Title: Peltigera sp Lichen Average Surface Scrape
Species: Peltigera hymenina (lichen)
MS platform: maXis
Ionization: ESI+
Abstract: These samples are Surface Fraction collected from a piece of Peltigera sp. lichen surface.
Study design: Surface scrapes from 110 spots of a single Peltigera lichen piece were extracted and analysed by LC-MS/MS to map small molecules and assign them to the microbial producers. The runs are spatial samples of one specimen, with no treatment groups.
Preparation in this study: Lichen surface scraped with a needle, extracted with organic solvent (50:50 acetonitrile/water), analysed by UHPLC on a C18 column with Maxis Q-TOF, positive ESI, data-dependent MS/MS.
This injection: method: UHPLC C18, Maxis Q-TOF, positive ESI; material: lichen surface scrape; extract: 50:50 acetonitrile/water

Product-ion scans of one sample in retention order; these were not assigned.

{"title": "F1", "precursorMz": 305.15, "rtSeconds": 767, "x": [45.31,129.95,180.60,195.62,229.87,245.08,246.08,246.43,303.13,305.16], "RelativeIntensity": [6,6,7,6,6,31,12,7,6,100]}

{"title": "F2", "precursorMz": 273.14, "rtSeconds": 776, "x": [117.93,119.08,135.68,158.98,159.95,220.55,226.17,233.04,251.66,273.15], "RelativeIntensity": [6,6,6,10,6,6,6,6,6,100]}

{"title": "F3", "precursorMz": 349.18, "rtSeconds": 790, "x": [125.42,156.80,202.90,253.62,285.08,302.89,333.27,340.66,349.18,349.22], "RelativeIntensity": [7,6,10,6,6,6,6,6,100,7]}

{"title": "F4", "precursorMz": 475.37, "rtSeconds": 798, "x": [81.53,189.86,205.09,215.12,249.14,249.18,250.19,251.19,439.38,461.42], "RelativeIntensity": [8,8,9,8,9,100,23,8,11,12]}

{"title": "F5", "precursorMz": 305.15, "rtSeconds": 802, "x": [130.11,165.84,166.30,178.87,240.91,242.08,243.19,249.18,271.56,305.16], "RelativeIntensity": [3,3,2,2,3,3,2,16,2,100]}

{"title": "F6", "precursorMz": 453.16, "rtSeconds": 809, "x": [124.01,160.23,165.05,223.11,239.16,298.73,307.57,311.26,376.24,453.17], "RelativeIntensity": [9,8,8,8,24,8,9,100,8,60]}

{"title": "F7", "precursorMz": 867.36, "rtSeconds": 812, "x": [162.91,221.52,419.83,437.19,453.17,453.30,454.17,455.16,456.18,671.09], "RelativeIntensity": [5,5,5,5,100,5,26,11,6,5]}

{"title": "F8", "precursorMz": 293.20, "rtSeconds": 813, "x": [68.48,107.56,125.97,144.00,172.71,172.77,232.13,250.63,251.20,293.21], "RelativeIntensity": [5,4,4,5,4,5,6,4,5,100]}

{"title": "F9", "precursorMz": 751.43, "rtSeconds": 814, "x": [101.92,298.45,324.51,331.15,337.23,338.24,339.23,437.19,438.20,439.19], "RelativeIntensity": [5,4,5,4,100,37,6,42,7,4]}

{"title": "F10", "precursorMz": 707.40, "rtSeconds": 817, "x": [201.34,220.77,235.05,293.21,337.23,362.90,437.19,438.20,439.20,533.87], "RelativeIntensity": [7,7,8,10,11,9,100,48,10,8]}

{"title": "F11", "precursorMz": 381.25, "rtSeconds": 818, "x": [99.04,112.27,171.06,175.36,271.61,283.27,321.90,354.72,379.24,381.26], "RelativeIntensity": [3,3,11,4,3,3,3,3,3,100]}

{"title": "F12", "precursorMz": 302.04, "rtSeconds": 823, "x": [100.93,121.10,133.92,151.06,170.98,175.16,208.87,227.57,232.09,240.03], "RelativeIntensity": [93,80,100,84,91,85,78,80,91,100]}

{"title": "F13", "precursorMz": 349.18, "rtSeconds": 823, "x": [111.41,125.69,192.18,226.04,255.05,288.98,307.39,309.91,347.45,349.18], "RelativeIntensity": [9,8,8,7,8,6,7,6,11,100]}

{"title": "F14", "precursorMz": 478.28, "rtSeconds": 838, "x": [208.06,334.26,337.27,338.28,339.28,341.29,397.35,416.99,461.42,478.30], "RelativeIntensity": [5,5,100,18,6,5,5,6,13,9]}

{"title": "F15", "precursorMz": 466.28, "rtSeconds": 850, "x": [110.11,156.20,198.05,227.23,259.21,325.27,326.27,336.18,395.30,399.75], "RelativeIntensity": [9,9,12,9,9,100,21,10,9,10]}

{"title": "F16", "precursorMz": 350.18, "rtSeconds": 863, "x": [137.14,192.53,232.85,259.81,269.86,287.04,300.19,328.33,350.18,350.28], "RelativeIntensity": [26,31,29,30,26,29,30,38,100,34]}

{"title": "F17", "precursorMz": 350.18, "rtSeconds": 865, "x": [59.05,81.29,101.44,215.17,261.21,273.23,296.67,315.06,333.28,350.19], "RelativeIntensity": [26,35,24,27,24,29,30,24,28,100]}

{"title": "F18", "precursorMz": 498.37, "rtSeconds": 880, "x": [73.87,138.39,184.07,236.15,237.15,480.36,481.36,496.31,496.35,498.38], "RelativeIntensity": [3,3,11,34,10,7,6,5,5,100]}

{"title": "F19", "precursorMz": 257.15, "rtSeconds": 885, "x": [47.39,67.57,149.40,149.91,165.13,176.23,255.09,255.13,257.15,257.19], "RelativeIntensity": [5,4,5,4,5,4,5,15,100,7]}

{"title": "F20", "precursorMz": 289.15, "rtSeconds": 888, "x": [97.97,175.87,177.03,214.06,217.63,233.09,234.06,246.52,273.21,289.15], "RelativeIntensity": [4,4,6,4,4,30,4,4,4,100]}

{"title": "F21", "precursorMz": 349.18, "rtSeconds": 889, "x": [49.98,73.84,98.65,121.10,230.96,289.15,308.17,313.23,349.18,349.26], "RelativeIntensity": [8,8,8,9,8,25,9,8,100,9]}

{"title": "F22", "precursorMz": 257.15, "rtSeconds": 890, "x": [86.41,93.09,97.98,103.08,127.71,229.03,234.93,257.09,257.15,257.22], "RelativeIntensity": [9,8,8,8,10,8,8,9,100,8]}

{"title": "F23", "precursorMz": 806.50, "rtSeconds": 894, "x": [177.07,398.24,410.29,464.67,599.51,641.06,669.26,677.07,759.81,806.51], "RelativeIntensity": [9,10,8,8,8,12,9,9,10,100]}

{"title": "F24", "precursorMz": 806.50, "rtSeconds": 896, "x": [415.30,460.94,483.63,594.24,604.62,763.94,779.54,806.34,806.51,806.90], "RelativeIntensity": [9,7,8,7,6,6,9,7,100,7]}

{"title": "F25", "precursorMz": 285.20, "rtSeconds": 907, "x": [154.34,187.11,200.86,206.09,248.11,263.99,274.39,285.03,285.07,285.20], "RelativeIntensity": [7,7,8,7,7,7,7,8,7,100]}

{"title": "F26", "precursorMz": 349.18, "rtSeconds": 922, "x": [46.74,137.20,143.21,147.96,190.80,217.54,217.72,229.10,275.24,349.18], "RelativeIntensity": [5,5,6,5,5,5,7,7,5,100]}

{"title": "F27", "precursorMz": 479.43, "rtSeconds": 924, "x": [223.12,321.33,322.33,421.36,422.37,461.42,462.43,477.32,477.41,479.44], "RelativeIntensity": [9,21,11,13,11,46,17,11,10,100]}

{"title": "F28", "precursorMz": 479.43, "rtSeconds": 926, "x": [225.14,260.25,321.32,322.33,421.36,461.43,462.42,477.36,479.22,479.44], "RelativeIntensity": [11,6,8,10,16,20,15,7,8,100]}

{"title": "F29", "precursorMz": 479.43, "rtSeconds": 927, "x": [225.14,288.70,321.32,421.36,461.42,462.43,463.45,477.25,479.20,479.44], "RelativeIntensity": [8,6,22,7,37,16,6,6,7,100]}

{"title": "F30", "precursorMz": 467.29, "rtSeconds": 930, "x": [166.08,426.23,446.29,461.15,465.27,465.30,465.36,467.08,467.30,467.38], "RelativeIntensity": [5,5,5,5,5,5,6,6,100,6]}

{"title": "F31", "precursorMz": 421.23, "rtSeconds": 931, "x": [133.09,221.05,235.03,263.50,321.14,325.83,338.18,356.35,394.30,421.23], "RelativeIntensity": [10,11,10,10,15,10,10,11,12,100]}

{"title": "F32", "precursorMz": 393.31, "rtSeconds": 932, "x": [107.08,181.12,196.12,199.11,215.18,255.21,326.31,327.74,393.21,393.31], "RelativeIntensity": [8,8,8,9,11,9,8,8,100,41]}

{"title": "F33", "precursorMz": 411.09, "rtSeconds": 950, "x": [121.10,125.03,193.36,371.16,372.17,395.26,408.32,409.19,411.09,411.15], "RelativeIntensity": [8,4,4,4,4,4,4,4,100,8]}

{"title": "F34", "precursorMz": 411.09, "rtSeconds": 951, "x": [127.74,162.14,221.96,259.48,263.21,265.58,329.94,371.16,409.56,411.09], "RelativeIntensity": [3,3,3,3,3,3,3,6,3,100]}

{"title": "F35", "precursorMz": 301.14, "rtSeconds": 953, "x": [82.12,95.56,133.11,245.08,255.50,265.21,281.43,301.14,301.19,301.39], "RelativeIntensity": [1,1,1,3,1,1,1,100,1,1]}

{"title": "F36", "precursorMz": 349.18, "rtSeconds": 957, "x": [100.58,121.69,158.96,198.71,279.82,324.10,334.22,347.20,348.80,349.18], "RelativeIntensity": [9,7,8,9,8,13,7,7,8,100]}

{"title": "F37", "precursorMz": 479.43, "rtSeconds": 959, "x": [100.29,225.14,265.23,295.16,322.32,421.35,461.43,462.42,477.43,479.44], "RelativeIntensity": [5,6,5,5,5,14,37,21,6,100]}

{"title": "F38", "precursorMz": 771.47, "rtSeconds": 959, "x": [149.14,176.04,251.25,301.14,451.17,560.75,588.85,725.65,768.48,771.48], "RelativeIntensity": [7,7,7,19,8,7,8,8,11,100]}

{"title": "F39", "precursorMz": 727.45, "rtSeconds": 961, "x": [155.06,245.05,301.14,371.07,502.96,638.73,665.96,724.49,727.37,727.46], "RelativeIntensity": [4,4,7,4,4,4,4,4,5,100]}

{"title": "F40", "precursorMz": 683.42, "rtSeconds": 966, "x": [147.05,150.07,226.96,405.31,568.37,597.32,613.77,667.54,673.94,683.43], "RelativeIntensity": [3,3,3,3,3,5,3,3,3,100]}

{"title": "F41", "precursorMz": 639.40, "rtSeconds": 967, "x": [169.09,253.02,352.22,363.22,385.02,439.77,534.13,610.43,623.42,639.41], "RelativeIntensity": [5,6,5,5,6,8,6,5,7,100]}

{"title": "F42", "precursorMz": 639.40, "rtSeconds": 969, "x": [200.10,233.17,265.96,379.92,499.67,553.27,554.30,563.99,639.40,639.61], "RelativeIntensity": [2,2,2,2,2,2,3,2,100,2]}

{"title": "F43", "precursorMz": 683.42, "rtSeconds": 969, "x": [54.95,129.99,217.12,221.08,273.14,632.03,649.52,670.66,683.34,683.43], "RelativeIntensity": [5,4,4,4,4,4,4,4,5,100]}

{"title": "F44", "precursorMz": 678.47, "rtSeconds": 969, "x": [125.13,159.11,328.71,395.12,469.73,554.99,673.52,675.55,678.37,678.46], "RelativeIntensity": [66,79,89,69,86,70,64,67,64,100]}

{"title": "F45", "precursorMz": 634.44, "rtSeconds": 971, "x": [221.12,257.15,262.64,290.19,316.14,392.00,611.68,616.35,632.39,634.44], "RelativeIntensity": [63,64,71,83,76,65,63,64,83,100]}

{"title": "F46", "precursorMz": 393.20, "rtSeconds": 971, "x": [109.10,143.91,161.13,174.11,255.22,353.17,354.68,384.31,393.21,393.32], "RelativeIntensity": [9,10,9,9,10,9,9,10,100,15]}

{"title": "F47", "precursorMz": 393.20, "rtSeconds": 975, "x": [65.80,96.46,109.10,138.11,147.12,149.13,297.26,331.18,393.21,393.28], "RelativeIntensity": [10,10,10,10,10,21,13,11,100,12]}

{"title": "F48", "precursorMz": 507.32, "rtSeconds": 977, "x": [45.18,170.09,171.06,187.15,202.08,232.09,259.12,355.28,421.22,507.33], "RelativeIntensity": [6,5,8,6,5,9,5,6,6,100]}

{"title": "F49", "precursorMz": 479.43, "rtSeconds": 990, "x": [225.14,226.14,227.16,321.33,322.33,421.35,461.43,462.43,463.43,479.44], "RelativeIntensity": [11,9,20,13,9,14,71,31,14,100]}

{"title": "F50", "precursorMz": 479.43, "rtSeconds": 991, "x": [225.14,321.32,372.12,421.36,422.37,423.39,461.43,462.43,463.42,479.44], "RelativeIntensity": [6,7,4,9,11,8,36,18,6,100]}

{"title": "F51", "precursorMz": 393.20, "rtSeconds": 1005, "x": [99.48,131.09,189.16,253.86,255.21,263.58,298.26,359.26,390.31,393.21], "RelativeIntensity": [8,9,8,8,13,8,8,9,8,100]}

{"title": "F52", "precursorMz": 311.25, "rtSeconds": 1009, "x": [61.14,95.08,111.28,196.74,217.65,258.23,309.20,311.15,311.22,311.25], "RelativeIntensity": [4,3,4,3,4,4,22,5,15,100]}

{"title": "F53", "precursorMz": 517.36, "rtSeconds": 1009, "x": [157.10,264.88,281.06,307.04,329.22,366.19,396.60,414.83,494.15,517.37], "RelativeIntensity": [9,8,8,8,7,8,7,7,7,100]}

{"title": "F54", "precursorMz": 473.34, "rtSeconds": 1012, "x": [146.62,191.02,224.10,258.62,291.87,375.27,381.21,429.18,471.12,473.34], "RelativeIntensity": [6,6,7,6,6,6,6,7,6,100]}

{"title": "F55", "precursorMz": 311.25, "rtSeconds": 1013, "x": [65.10,100.40,125.38,151.04,168.97,268.56,309.12,309.20,311.21,311.26], "RelativeIntensity": [2,2,2,3,2,2,3,100,6,64]}

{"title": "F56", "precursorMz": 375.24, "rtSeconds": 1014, "x": [157.03,187.14,220.16,293.09,305.15,306.17,309.20,359.54,367.83,375.25], "RelativeIntensity": [11,9,9,8,8,8,46,8,8,100]}

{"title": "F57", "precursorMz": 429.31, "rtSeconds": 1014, "x": [90.98,153.28,153.82,213.95,307.30,331.33,427.33,427.40,429.32,429.43], "RelativeIntensity": [9,8,8,8,8,8,10,9,100,8]}

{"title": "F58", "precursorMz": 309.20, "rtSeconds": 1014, "x": [69.89,165.05,180.35,221.15,260.49,281.51,307.16,309.13,309.20,309.41], "RelativeIntensity": [2,5,2,3,2,2,9,5,100,2]}

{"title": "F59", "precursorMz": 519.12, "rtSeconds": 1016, "x": [165.05,173.02,174.03,187.04,188.04,205.05,337.06,338.07,355.08,517.38], "RelativeIntensity": [3,31,4,100,6,7,14,5,5,2]}

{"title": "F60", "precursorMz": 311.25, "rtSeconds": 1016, "x": [73.60,90.91,145.10,165.06,212.07,225.00,257.18,309.20,309.25,311.25], "RelativeIntensity": [6,6,6,13,6,6,6,72,6,100]}
